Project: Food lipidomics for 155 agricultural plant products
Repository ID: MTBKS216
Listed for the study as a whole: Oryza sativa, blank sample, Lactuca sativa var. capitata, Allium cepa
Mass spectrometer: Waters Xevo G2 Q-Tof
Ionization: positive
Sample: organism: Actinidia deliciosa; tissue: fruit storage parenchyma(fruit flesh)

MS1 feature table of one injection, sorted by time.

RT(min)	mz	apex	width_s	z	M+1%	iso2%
3.05	156.136	2.2e2	3	-	-	-
3.06	209.081	7.5e2	2	-	-	-
3.06	251.123	2.5e2	3	-	-	-
3.07	128.107	4.4e2	6	-	-	-
3.07	429.242	4.2e2	5	-	-	-
3.07	280.150	3.6e2	5	-	-	-
3.09	414.268	3.8e2	5	-	-	-
3.09	169.133	3.8e2	6	-	-	-
3.10	600.403	9.7e2	3	-	-	-
3.10	422.328	5.8e2	3	-	-	-
3.11	191.073	3.6e2	9	-	-	-
3.11	125.110	2.3e2	4	-	-	-
3.11	209.079	9.5e2	6	-	-	-
3.11	798.597	4.0e2	3	-	-	-
3.11	183.146	3.5e2	2	-	-	-
3.11	714.500	2.4e2	6	-	-	-
3.12	436.339	9.6e2	6	-	-	-
3.12	527.457	8.1e2	4	-	-	-
3.12	261.150	5.1e2	4	-	-	-
3.12	478.351	4.2e2	8	-	-	-
3.12	259.196	2.8e2	4	-	-	-
3.14	422.323	8.4e2	5	-	-	-
3.14	597.407	5.3e2	5	-	-	-
3.14	393.981	4.4e2	4	-	-	-
3.15	583.419	3.2e2	5	-	-	-
3.15	592.461	2.5e2	5	-	-	-
3.16	393.291	8.1e2	7	-	-	-
3.16	592.470	3.6e2	5	-	-	-
3.16	584.421	2.9e2	5	-	-	-
3.17	170.127	7.3e2	9	-	-	-
3.17	169.136	2.9e2	3	-	-	-
3.17	129.100	2.5e2	2	-	-	-
3.18	209.082	4.5e2	2	-	-	-
3.18	569.469	7.8e2	3	-	-	-
3.18	147.067	2.3e2	2	-	-	-
3.19	478.359	4.2e2	1	-	-	-
3.19	736.489	3.1e2	4	-	-	-
3.20	207.162	3.0e2	2	-	-	-
3.20	338.335	2.5e2	3	-	-	-
3.20	570.465	6.2e2	2	-	-	-
3.20	567.425	5.6e2	1	-	-	-
3.20	111.092	4.5e2	2	-	-	-
3.21	857.541	5.8e2	1	-	-	-
3.21	149.931	8.8e2	17	-	-	-
3.21	690.514	4.0e2	3	-	-	-
3.21	118.087	2.5e2	2	-	-	-
3.21	430.387	2.4e2	5	-	-	-
3.21	338.261	2.4e2	2	-	-	-
3.22	209.078	7.8e2	1	-	-	-
3.22	595.468	7.1e2	3	-	-	-
3.22	169.133	4.8e2	7	-	-	-
3.22	596.476	4.7e2	3	-	-	-
3.22	114.092	2.3e2	4	-	-	-
3.22	207.157	3.3e2	4	-	-	-
3.22	125.107	3.2e2	3	-	-	-
3.22	241.214	3.0e2	2	-	-	-
3.23	872.533	9.3e2	2	1	63	-
3.23	855.516	6.9e2	4	-	-	-
3.23	595.478	6.6e2	2	-	-	-
3.23	171.152	4.5e2	8	-	-	-
3.23	301.215	2.9e2	2	-	-	-
3.23	251.182	2.7e2	3	-	-	-
3.23	855.500	7.3e2	3	-	-	-
3.23	199.168	2.9e2	3	-	-	-
3.24	436.346	3.0e2	3	-	-	-
3.24	873.510	2.4e2	1	-	-	-
3.24	718.545	2.3e2	2	-	-	-
3.24	129.104	2.3e2	3	-	-	-
3.25	396.305	8.1e2	2	1	24	-
3.25	429.371	7.4e2	1	-	-	-
3.25	505.202	5.4e2	2	-	-	-
3.25	608.449	3.2e2	2	-	-	-
3.25	595.488	2.8e2	2	-	-	-
3.25	526.439	5.1e2	3	-	-	-
3.25	877.495	4.6e2	1	-	-	-
3.25	503.207	3.0e2	1	-	-	-
3.26	312.323	8.8e2	3	-	-	-
3.26	586.419	7.1e2	4	-	-	-
3.26	181.126	2.6e2	3	-	-	-
3.27	118.088	3.0e2	2	-	-	-
3.27	430.381	3.0e2	2	-	-	-
3.27	594.483	2.8e2	1	-	-	-
3.27	188.957	9.1e2	8	-	-	-
3.27	429.377	6.2e2	2	-	-	-
3.27	413.268	2.8e2	3	-	-	-
3.28	567.428	7.9e2	2	-	-	-
3.28	1160.828	4.4e2	2	-	-	-
3.28	789.427	3.1e2	2	-	-	-
3.28	129.101	2.4e2	2	-	-	-
3.28	586.430	5.2e2	3	-	-	-
3.28	151.123	3.6e2	3	-	-	-
3.29	1173.843	5.8e2	2	-	-	-
3.29	662.499	2.9e2	2	-	-	-
3.29	1167.909	2.6e2	2	-	-	-
3.29	255.209	1.0e3	4	-	-	-
3.29	450.360	8.2e2	3	-	-	-
3.29	190.958	5.8e2	5	-	-	-
3.29	114.093	3.2e2	4	-	-	-
3.29	125.106	2.8e2	2	-	-	-
3.30	606.472	5.8e2	2	-	-	-
3.30	613.381	5.1e2	2	-	-	-
3.30	311.271	3.7e2	2	-	-	-
3.30	429.368	3.7e2	2	-	-	-
3.30	571.444	2.5e2	1	-	-	-
3.30	1171.858	9.0e2	2	-	-	-
3.30	170.130	6.2e2	2	-	-	-
3.30	831.500	3.6e2	2	-	-	-
3.30	833.528	2.6e2	3	-	-	-
3.30	1166.890	2.6e2	2	-	-	-
3.30	541.479	2.5e2	2	-	-	-
3.31	598.421	9.8e2	2	1	55	-
3.31	1172.840	8.3e2	3	-	-	-
3.31	606.481	5.1e2	2	-	-	-
3.31	149.928	4.9e2	5	-	-	-
3.31	620.488	3.8e2	1	-	-	-
3.31	714.517	3.6e2	2	-	-	-
3.31	738.526	3.6e2	1	-	-	-
3.31	571.469	3.6e2	2	-	-	-
3.31	634.521	2.4e2	3	-	-	-
3.31	567.419	3.8e2	3	-	-	-
3.31	419.321	3.4e2	3	-	-	-
3.32	738.506	7.2e2	7	-	-	-
3.32	848.525	3.7e2	9	-	-	-
3.32	832.504	3.7e2	4	-	-	-
3.32	207.157	2.5e2	6	-	-	-
3.32	634.482	4.4e2	1	-	-	-
3.33	167.030	5.7e2	4	-	-	-
3.33	170.133	5.7e2	11	-	-	-
3.33	321.305	3.4e2	4	-	-	-
3.35	321.315	9.6e2	6	1	16	-
3.35	167.035	6.4e2	7	-	-	-
3.35	578.431	5.7e2	5	-	-	-
3.35	415.392	4.7e2	7	-	-	-
3.35	714.497	3.8e2	4	-	-	-
3.35	1116.659	3.1e2	4	-	-	-
3.36	321.320	4.2e2	6	-	-	-
3.36	111.090	2.8e2	5	-	-	-
3.36	450.367	2.6e2	9	-	-	-
3.38	171.155	3.3e2	5	-	-	-
3.38	128.104	2.6e2	7	-	-	-
3.38	739.512	2.6e2	8	-	-	-
3.38	436.342	2.5e2	8	-	-	-
3.39	636.523	4.9e2	8	-	-	-
3.41	615.392	4.9e2	7	-	-	-
3.41	601.445	4.1e2	6	-	-	-
3.41	714.535	2.9e2	5	-	-	-
3.42	608.481	5.2e2	6	-	-	-
3.45	171.147	5.7e2	8	-	-	-
3.45	129.103	3.7e2	7	-	-	-
3.45	111.093	4.4e2	2	-	-	-
3.45	420.314	4.3e2	5	-	-	-
3.45	169.134	3.7e2	4	-	-	-
3.46	183.142	3.9e2	1	-	-	-
3.46	279.162	3.9e2	11	-	-	-
3.46	125.109	3.3e2	4	-	-	-
3.46	341.982	2.5e2	2	-	-	-
3.46	399.345	6.0e2	2	-	-	-
3.46	170.128	5.8e2	4	-	-	-
3.46	414.431	4.4e2	2	-	-	-
3.46	782.493	4.0e2	2	-	-	-
3.46	566.390	2.7e2	2	-	-	-
3.46	758.574	2.5e2	6	-	-	-
3.47	111.089	2.8e2	2	-	-	-
3.48	430.379	4.3e2	3	-	-	-
3.48	415.436	3.5e2	2	-	-	-
3.48	400.349	3.0e2	8	-	-	-
3.49	279.156	5.6e2	7	-	-	-
3.49	429.362	2.4e2	4	-	-	-
3.50	371.317	4.0e2	6	-	-	-
3.50	567.417	3.9e2	5	-	-	-
3.50	593.438	3.7e2	3	-	-	-
3.50	432.388	2.6e2	3	-	-	-
3.50	598.501	2.6e2	7	-	-	-
3.50	114.089	2.6e2	3	-	-	-
3.51	427.356	7.0e2	8	-	-	-
3.51	190.958	6.2e2	12	-	-	-
3.51	806.533	5.6e2	5	1	49	-
3.51	111.096	4.3e2	5	-	-	-
3.51	611.466	3.5e2	6	-	-	-
3.51	777.528	3.0e2	6	-	-	-
3.52	188.957	9.5e2	6	-	-	-
3.52	982.645	8.1e2	5	-	-	-
3.52	1044.485	3.9e2	5	-	-	-
3.53	399.352	9.4e2	8	-	-	-
3.53	836.543	9.0e2	6	-	-	-
3.53	958.628	4.0e2	5	-	-	-
3.53	962.572	2.9e2	6	-	-	-
3.55	855.495	7.7e2	4	-	-	-
3.55	741.538	7.6e2	6	-	-	-
3.55	775.528	5.2e2	6	-	-	-
3.55	167.032	4.4e2	4	-	-	-
3.55	784.561	3.8e2	8	-	-	-
3.55	566.381	3.5e2	8	-	-	-
3.55	782.508	3.1e2	5	-	-	-
3.55	738.516	2.9e2	6	-	-	-
3.55	151.124	2.3e2	7	-	-	-
3.57	147.932	7.9e2	29	-	-	-
3.57	535.462	3.5e2	9	-	-	-
3.57	611.508	2.8e2	7	-	-	-
3.58	881.514	4.4e2	9	-	-	-
3.58	554.482	4.2e2	7	-	-	-
3.59	167.040	4.1e2	8	-	-	-
3.60	800.527	5.9e2	11	-	-	-
3.60	783.523	2.4e2	10	-	-	-
3.62	392.286	7.0e2	13	-	-	-
3.62	933.618	2.6e2	3	-	-	-
3.62	1493.958	2.3e2	4	-	-	-
3.63	595.472	6.3e2	9	1	51	-
3.63	171.150	5.0e2	24	-	-	-
3.63	886.427	2.8e2	5	-	-	-
3.64	790.558	5.1e2	3	-	-	-
3.64	125.108	3.0e2	5	-	-	-
3.66	766.530	5.6e2	13	-	-	-
3.66	848.541	2.2e2	4	-	-	-
3.67	837.566	8.9e2	8	-	-	-
3.67	741.525	7.0e2	14	-	-	-
3.67	800.540	5.2e2	12	-	-	-
3.70	710.469	7.3e2	14	-	-	-
3.72	977.552	8.5e2	5	-	-	-
3.72	167.033	4.0e2	15	-	-	-
3.72	569.424	3.0e2	7	-	-	-
3.74	339.348	3.8e2	10	-	-	-
3.76	758.523	5.8e2	7	-	-	-
3.79	1555.060	7.7e2	6	-	-	-
3.79	732.538	3.0e2	11	-	-	-
3.82	880.606	8.1e2	7	-	-	-
3.82	802.527	5.2e2	10	-	-	-
3.82	199.167	4.4e2	14	-	-	-
3.82	1561.104	3.2e2	6	-	-	-
3.84	764.538	8.3e2	13	-	-	-
3.84	602.528	8.2e2	8	-	-	-
3.84	597.478	4.9e2	8	-	-	-
3.84	813.497	3.4e2	11	-	-	-
3.86	431.378	6.0e2	11	-	-	-
3.88	431.384	5.2e2	14	-	-	-
3.88	171.147	3.7e2	12	-	-	-
3.88	782.420	3.0e2	8	-	-	-
3.88	392.282	2.4e2	27	-	-	-
3.92	973.651	7.9e2	7	-	-	-
3.95	909.650	4.9e2	15	-	-	-
3.95	604.546	3.4e2	14	-	-	-
3.95	1453.030	2.5e2	12	-	-	-
3.97	797.570	2.9e2	10	-	-	-
4.00	710.474	5.6e2	31	-	-	-
4.00	183.149	2.5e2	13	-	-	-
4.05	813.566	3.7e2	19	-	-	-
4.07	939.601	9.0e2	8	-	-	-
4.07	804.554	7.7e2	14	1	71	-
4.07	428.376	7.2e2	10	-	-	-
4.07	783.401	6.3e2	10	-	-	-
4.07	574.490	4.8e2	10	-	-	-
4.07	890.461	3.8e2	10	-	-	-
4.07	888.456	2.6e2	11	-	-	-
4.10	812.596	6.7e2	8	-	-	-
4.10	322.267	4.4e2	6	-	-	-
4.10	170.135	4.3e2	14	-	-	-
4.10	171.149	4.0e2	14	-	-	-
4.10	549.283	3.4e2	6	-	-	-
4.12	170.125	4.6e2	25	-	-	-
4.12	128.109	2.9e2	18	-	-	-
4.16	817.624	7.4e2	16	1	48	-
4.16	151.123	3.5e2	16	-	-	-
4.18	841.607	5.5e2	4	-	-	-
4.18	1498.102	4.9e2	10	-	-	-
4.18	689.493	4.3e2	24	-	-	-
4.18	802.599	3.0e2	9	-	-	-
4.18	739.513	2.5e2	16	-	-	-
4.21	738.494	6.1e2	11	-	-	-
4.21	840.607	5.2e2	11	-	-	-
4.21	1516.104	4.1e2	13	-	-	-
4.23	619.526	7.7e2	10	-	-	-
4.26	789.585	8.9e2	5	-	-	-
4.26	1501.101	8.6e2	7	-	-	-
4.26	1543.150	5.2e2	8	-	-	-
4.26	1568.199	4.2e2	10	-	-	-
4.29	184.076	5.5e2	7	-	-	-
4.29	279.159	3.4e2	21	-	-	-
4.29	695.461	2.8e2	14	-	-	-
4.32	170.131	8.3e2	53	-	-	-
4.32	601.533	8.2e2	16	-	-	-
4.32	337.275	6.5e2	13	-	-	-
4.32	1262.742	6.4e2	10	-	-	-
4.32	697.488	3.4e2	22	-	-	-
4.36	784.429	8.4e2	16	-	-	-
4.36	188.959	8.0e2	35	-	-	-
4.36	779.527	3.6e2	11	-	-	-
4.36	710.465	3.4e2	14	-	-	-
4.36	692.530	3.0e2	14	-	-	-
4.40	768.555	9.2e2	9	-	-	-
4.40	190.958	6.8e2	37	-	-	-
4.40	671.454	4.8e2	16	-	-	-
4.42	892.481	2.7e2	13	-	-	-
4.44	840.669	3.4e2	12	-	-	-
4.44	814.624	3.3e2	6	-	-	-
4.47	840.631	7.0e2	21	-	-	-
4.47	804.558	6.1e2	16	-	-	-
4.47	908.524	4.8e2	4	-	-	-
4.47	114.091	4.5e2	13	-	-	-
4.47	826.636	4.2e2	7	-	-	-
4.49	691.483	5.4e2	12	-	-	-
4.49	673.472	5.2e2	16	-	-	-
4.51	1546.174	7.4e2	10	-	-	-
4.51	391.288	7.2e2	15	-	-	-
4.51	1542.122	4.2e2	8	-	-	-
4.51	761.451	3.8e2	11	-	-	-
4.53	819.641	7.5e2	11	-	-	-
4.53	828.571	6.9e2	7	1	74	-
4.53	1504.114	6.2e2	10	-	-	-
4.53	804.569	6.0e2	12	-	-	-
4.53	778.537	6.0e2	15	-	-	-
4.53	988.694	4.9e2	11	-	-	-
4.53	954.701	3.8e2	12	-	-	-
4.53	691.517	3.5e2	11	-	-	-
4.56	786.881	4.0e2	7	-	-	-
4.56	787.751	3.2e2	8	-	-	-
4.58	391.281	8.5e2	26	-	-	-
4.58	809.588	7.7e2	15	-	-	-
4.58	661.548	7.5e2	8	-	-	-
4.58	1530.109	4.4e2	9	-	-	-
4.58	692.505	4.1e2	10	-	-	-
4.58	662.564	3.3e2	4	-	-	-
4.58	1461.098	2.9e2	8	-	-	-
4.58	207.164	2.8e2	24	-	-	-
4.58	599.505	2.8e2	8	-	-	-
4.61	786.730	7.6e2	8	-	-	-
4.61	824.631	7.5e2	6	-	-	-
4.61	814.556	4.3e2	10	-	-	-
4.63	183.149	3.1e2	29	-	-	-
4.65	721.378	3.4e2	8	-	-	-
4.66	596.604	6.9e2	5	-	-	-
4.66	717.520	4.4e2	17	-	-	-
4.67	808.590	9.9e2	21	-	-	-
4.67	732.553	9.3e2	7	1	27	-
4.67	781.536	6.5e2	9	-	-	-
4.67	188.957	5.9e2	8	-	-	-
4.67	779.537	2.5e2	6	-	-	-
4.67	700.575	2.3e2	5	-	-	-
4.69	391.287	9.3e2	5	-	-	-
4.69	969.648	7.8e2	6	-	-	-
4.69	430.371	3.6e2	9	-	-	-
4.71	734.569	2.7e2	5	-	-	-
4.71	717.535	2.7e2	18	-	-	-
4.71	837.615	2.7e2	4	-	-	-
4.72	841.652	9.3e2	7	-	-	-
4.72	829.639	5.6e2	5	-	-	-
4.72	147.937	3.9e2	7	-	-	-
4.72	803.625	3.9e2	4	-	-	-
4.74	844.645	7.1e2	5	-	-	-
4.74	603.530	4.1e2	7	-	-	-
4.74	875.659	2.6e2	5	-	-	-
4.75	843.684	5.4e2	10	-	-	-
4.75	821.545	4.8e2	5	-	-	-
4.76	621.534	9.3e2	6	-	-	-
4.76	825.640	3.9e2	6	-	-	-
4.76	114.091	2.4e2	11	-	-	-
4.77	149.024	7.4e2	16	-	-	-
4.77	155.120	3.7e2	7	-	-	-
4.77	715.516	3.6e2	12	-	-	-
4.79	664.559	9.0e2	6	-	-	-
4.79	818.582	8.8e2	9	1	48	-
4.79	652.569	7.6e2	3	-	-	-
4.79	697.405	5.1e2	5	-	-	-
4.80	716.524	7.8e2	20	-	-	-
4.80	623.550	5.9e2	9	-	-	-
4.80	688.477	4.0e2	11	-	-	-
4.80	139.126	3.1e2	8	-	-	-
4.83	763.612	6.8e2	8	-	-	-
4.83	771.551	5.0e2	8	-	-	-
4.86	762.612	4.7e2	9	-	-	-
4.86	712.486	3.7e2	14	-	-	-
4.88	261.221	4.7e2	8	-	-	-
4.88	781.564	4.4e2	8	-	-	-
4.88	118.089	4.2e2	8	-	-	-
4.88	722.565	3.7e2	7	-	-	-
4.88	336.256	3.7e2	6	-	-	-
4.88	763.577	2.4e2	5	-	-	-
4.88	956.708	2.4e2	7	-	-	-
4.90	1195.811	5.1e2	5	-	-	-
4.90	151.120	2.5e2	5	-	-	-
4.91	718.534	4.7e2	23	1	60	-
4.91	801.639	4.5e2	7	-	-	-
4.91	691.579	3.5e2	8	-	-	-
4.92	747.571	8.2e2	5	-	-	-
4.92	207.161	7.1e2	2	-	-	-
4.92	167.035	4.0e2	9	-	-	-
4.92	183.152	3.3e2	9	-	-	-
4.93	170.129	5.8e2	6	-	-	-
4.93	772.567	3.9e2	6	-	-	-
4.93	601.501	3.1e2	5	-	-	-
4.94	868.684	5.5e2	5	-	-	-
4.94	128.108	5.5e2	3	-	-	-
4.94	111.093	3.7e2	21	-	-	-
4.95	746.557	7.1e2	4	-	-	-
4.96	820.618	6.4e2	5	-	-	-
4.96	661.536	4.6e2	4	-	-	-
4.96	169.130	4.5e2	5	-	-	-
4.96	802.614	4.4e2	4	-	-	-
4.97	661.570	7.9e2	4	-	-	-
4.97	821.632	4.1e2	2	-	-	-
4.97	846.657	3.2e2	4	-	-	-
